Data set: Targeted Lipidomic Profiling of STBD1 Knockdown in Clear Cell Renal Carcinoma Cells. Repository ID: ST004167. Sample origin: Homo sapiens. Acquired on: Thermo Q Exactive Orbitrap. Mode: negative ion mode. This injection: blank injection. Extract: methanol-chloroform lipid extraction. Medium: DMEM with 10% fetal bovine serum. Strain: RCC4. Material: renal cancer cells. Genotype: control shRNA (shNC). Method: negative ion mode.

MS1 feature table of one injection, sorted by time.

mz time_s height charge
317.831 648 1.8e4 -
307.852 648 1.6e4 -
443.865 648 1.6e4 -
718.856 648 1.3e4 -
786.527 649 6.1e4 1
1492.924 649 5.5e4 -
778.601 649 2.5e4 -
650.869 649 2.4e4 -
646.856 649 1.9e4 -
436.877 649 1.5e4 -
251.092 649 1.1e4 -
402.885 651 1.2e4 -
341.270 653 2.3e4 -
200.940 653 1.7e4 -
868.612 654 1.0e5 1
820.549 654 9.2e4 1
804.613 654 7.1e4 1
914.603 654 4.4e4 -
888.535 654 4.1e4 1
1290.850 654 3.6e4 -
378.154 654 3.6e4 -
493.242 654 3.4e4 -
956.521 654 3.0e4 -
220.147 654 2.7e4 -
1146.460 654 2.2e4 -
910.617 654 1.6e4 -
833.793 654 1.5e4 -
325.202 654 1.2e4 -
285.171 654 1.1e4 -
942.500 656 1.1e5 1
874.513 656 9.8e4 1
1084.492 656 8.9e4 1
636.557 656 8.2e4 1
1512.097 656 8.1e4 1
1490.115 656 7.3e4 1
864.510 656 6.4e4 -
626.529 656 5.8e4 -
204.940 656 4.6e4 -
926.521 656 4.0e4 1
1071.456 656 4.0e4 1
249.168 656 3.9e4 -
828.522 656 3.6e4 -
844.481 656 3.5e4 -
965.505 656 3.3e4 -
312.205 656 3.2e4 -
248.780 656 3.0e4 -
202.939 656 2.7e4 -
421.227 656 2.7e4 -
653.547 656 2.4e4 -
994.510 656 2.2e4 -
996.448 656 2.2e4 -
1033.493 656 2.2e4 -
928.460 656 2.1e4 -
960.473 656 2.0e4 -
1139.443 656 1.7e4 -
233.930 656 1.6e4 -
298.247 656 1.6e4 -
862.471 656 1.5e4 -
253.181 656 1.5e4 -
313.202 656 1.4e4 -
207.102 656 1.4e4 -
281.212 656 1.4e4 -
811.528 656 1.3e4 -
1010.487 658 5.9e4 1
1006.476 658 5.8e4 1
906.547 658 5.4e4 -
1152.479 658 5.3e4 1
897.519 658 5.1e4 1
907.550 658 4.9e4 -
1078.474 658 4.3e4 1
842.529 658 4.3e4 1
896.508 658 4.1e4 -
1002.711 658 3.8e4 -
1003.470 658 3.4e4 -
740.561 658 3.2e4 1
1220.468 658 2.6e4 -
889.482 658 2.3e4 -
964.496 658 2.3e4 -
1142.451 658 1.9e4 -
203.941 658 1.8e4 -
474.309 658 1.8e4 -
1465.969 658 1.7e4 -
328.169 658 1.6e4 -
954.470 658 1.5e4 -
257.939 658 1.5e4 -
457.317 658 1.4e4 -
261.756 658 1.4e4 -
359.208 658 1.2e4 -
1399.805 659 9.3e4 1
920.644 659 4.7e4 1
794.573 659 4.7e4 -
831.661 659 4.1e4 -
782.532 659 4.0e4 1
884.639 659 4.0e4 1
1074.462 659 3.9e4 1
1467.796 659 3.9e4 -
974.534 659 3.7e4 1
805.648 659 3.5e4 1
1042.520 659 2.8e4 -
215.092 659 2.5e4 -
227.165 659 1.8e4 -
283.228 659 1.6e4 -
1032.484 659 1.5e4 -
865.586 659 1.4e4 -
207.066 659 1.1e4 -
869.648 661 4.2e4 1
435.894 661 1.4e4 -
1165.988 661 1.3e4 -
362.876 661 1.2e4 -
995.602 661 1.2e4 -
761.579 662 2.9e4 -
429.151 662 9.6e3 -
666.529 666 7.2e4 -
754.575 666 6.1e4 1
843.665 666 4.4e4 1
693.547 666 3.6e4 -
230.956 666 1.5e4 -
501.862 666 1.2e4 -
850.818 666 1.2e4 -
394.891 666 1.1e4 -
299.961 666 1.0e4 -
372.902 666 9.7e3 -
675.560 667 8.6e4 -
1219.806 667 3.8e4 -
857.676 667 2.8e4 1
704.815 667 1.5e4 -
911.653 667 1.4e4 -
784.547 667 1.3e4 -
716.560 669 4.7e4 1
820.611 669 1.6e4 -
892.645 669 1.5e4 -
459.885 669 1.3e4 -
307.852 669 1.3e4 -
634.890 669 1.1e4 -
726.535 671 1.0e5 1
919.629 671 6.6e4 -
626.549 671 3.1e4 -
225.149 671 1.3e4 -
221.082 671 1.1e4 -
248.966 671 1.1e4 -
398.887 671 1.0e4 -
644.852 671 9.7e3 -
778.575 672 1.0e5 1
609.558 672 6.0e4 1
646.479 672 5.0e4 -
648.476 672 4.8e4 -
599.529 672 4.7e4 1
723.536 672 4.4e4 -
688.589 672 4.2e4 1
802.576 672 2.6e4 1
679.564 672 2.1e4 -
846.563 672 2.0e4 -
914.551 672 1.2e4 -
856.608 672 1.2e4 -
386.863 672 1.1e4 -
220.877 672 1.1e4 -
595.860 672 1.0e4 -
1314.753 674 6.7e4 1
1236.737 674 3.7e4 1
1536.915 674 3.6e4 1
1382.742 674 2.8e4 1
638.574 674 1.4e4 -
864.575 674 1.3e4 -
402.885 674 1.3e4 -
624.867 674 1.1e4 -
859.588 674 1.0e4 -
530.867 674 9.5e3 -
846.624 676 6.1e4 1
1220.750 676 6.0e4 1
820.549 676 3.9e4 -
1144.734 676 2.3e4 -
239.093 676 1.1e4 -
870.629 677 5.8e4 -
1142.735 677 5.2e4 -
872.639 677 4.2e4 1
795.616 677 3.2e4 -
884.601 677 2.7e4 -
914.611 677 2.1e4 -
682.600 677 1.8e4 -
910.655 677 1.5e4 -
662.830 677 1.3e4 -
940.567 679 5.4e4 1
1333.834 679 4.3e4 -
945.645 679 2.9e4 1
894.660 679 2.2e4 -
1008.554 679 2.1e4 1
1076.541 679 1.9e4 -
706.813 679 1.5e4 -
508.877 679 1.5e4 -
952.588 679 1.3e4 -
589.902 679 1.2e4 -
265.951 679 1.1e4 -
429.860 679 1.1e4 -
872.580 681 8.5e4 1
207.836 681 1.6e4 -
594.842 681 1.1e4 -
226.962 681 9.8e3 -
614.529 682 2.5e4 -
986.546 682 1.2e4 -
1132.549 682 1.1e4 -
